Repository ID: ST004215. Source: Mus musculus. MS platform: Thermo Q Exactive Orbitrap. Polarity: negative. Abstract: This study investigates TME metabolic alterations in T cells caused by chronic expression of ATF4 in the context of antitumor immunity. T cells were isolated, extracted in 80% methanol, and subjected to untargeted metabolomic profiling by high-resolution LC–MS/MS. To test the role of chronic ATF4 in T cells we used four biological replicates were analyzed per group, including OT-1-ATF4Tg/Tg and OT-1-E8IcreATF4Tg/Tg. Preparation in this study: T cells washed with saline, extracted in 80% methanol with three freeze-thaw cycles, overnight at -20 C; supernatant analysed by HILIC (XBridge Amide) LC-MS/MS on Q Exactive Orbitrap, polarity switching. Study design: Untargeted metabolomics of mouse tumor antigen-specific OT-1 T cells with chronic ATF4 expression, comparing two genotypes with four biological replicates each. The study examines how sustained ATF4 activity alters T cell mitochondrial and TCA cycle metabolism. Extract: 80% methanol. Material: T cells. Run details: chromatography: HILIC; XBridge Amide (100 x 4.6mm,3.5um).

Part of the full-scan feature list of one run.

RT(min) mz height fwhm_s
1.56 83.025 7.1e5 8
1.58 65.014 2.5e6 15
1.58 88.041 1.3e6 5
1.58 103.040 1.0e6 37
1.58 151.061 6.0e5 297
1.58 69.009 5.7e5 20
1.61 103.015 7.6e5 7
1.61 130.091 5.6e5 34
1.64 124.040 7.9e5 77
1.64 130.092 7.5e5 88
1.67 130.087 9.8e7 296
1.67 116.072 3.2e7 56
1.67 60.017 1.8e6 7
1.67 165.075 6.6e5 297
1.70 111.020 2.0e6 19
1.70 88.041 1.6e6 29
1.70 114.056 9.8e5 274
1.70 130.082 7.3e5 17
1.70 144.045 6.3e5 66
1.70 136.040 6.0e5 131
1.72 75.009 1.1e6 25
1.75 134.047 9.5e5 285
1.75 125.036 9.1e5 146
1.78 85.005 1.4e6 10
1.78 74.025 9.2e5 297
1.78 312.823 6.4e5 32
1.81 156.067 8.6e5 49
1.84 103.015 2.7e6 35
1.84 130.083 6.8e5 39
1.92 89.025 4.9e7 17
2.03 111.020 1.9e6 19
2.03 61.018 9.4e5 42
2.15 85.005 2.1e6 5
2.23 85.005 1.4e6 24
2.32 111.020 1.7e6 130
2.32 130.083 5.6e5 32
2.37 88.041 1.2e6 10
2.40 89.025 4.3e7 17
2.43 119.035 1.0e7 157
2.43 141.017 4.9e6 51
2.43 88.041 1.4e6 7
2.48 130.082 6.0e5 32
2.54 89.025 4.3e7 15
2.54 60.017 2.1e6 7
2.57 141.017 4.8e6 15
2.57 88.041 1.4e6 85
2.60 433.141 1.0e6 7
2.68 116.072 2.2e7 35
2.68 473.283 7.5e6 7
2.71 89.025 3.9e7 7
2.74 265.148 1.5e6 8
2.76 122.025 1.7e6 92
2.76 339.200 1.7e6 7
2.76 130.083 5.6e5 44
2.79 89.025 4.2e7 13
2.79 311.169 6.0e6 8
2.79 325.184 5.2e6 8
2.79 61.018 1.1e6 93
2.82 297.153 2.4e6 8
2.82 249.150 2.0e6 8
2.82 281.059 7.5e5 8
2.88 250.145 1.1e6 8
2.90 695.316 3.8e6 7
2.90 183.005 8.8e5 8
2.96 239.060 6.7e5 8
2.99 388.156 2.7e6 7
2.99 165.041 6.7e5 8
2.99 508.281 6.1e5 7
3.01 390.240 8.5e5 8
3.04 433.228 6.9e5 8
3.07 434.267 5.3e7 8
3.07 374.245 1.4e7 8
3.07 60.017 2.7e6 8
3.07 417.251 2.0e6 8
3.07 211.134 1.8e6 8
3.07 410.222 1.8e6 10
3.07 809.523 1.2e6 7
3.07 420.251 8.9e5 8
3.07 464.277 8.5e5 8
3.10 283.264 2.2e7 7
3.10 281.249 4.5e6 7
3.10 269.249 1.9e6 8
3.10 239.129 1.7e6 8
3.10 747.521 8.0e5 10
3.10 658.519 6.8e5 7
3.10 239.060 6.0e5 7
3.10 343.286 5.7e5 7
3.10 233.104 5.4e5 124
3.12 255.233 7.1e7 8
3.12 315.254 2.8e6 8
3.12 60.017 2.7e6 68
3.12 630.488 2.0e6 7
3.12 232.044 1.9e6 7
3.12 195.078 1.3e6 7
3.12 511.473 1.1e6 7
3.12 353.210 6.9e5 8
3.12 279.233 6.4e5 7
3.12 259.109 6.4e5 80
3.12 267.233 6.2e5 7
3.12 298.239 5.5e5 8
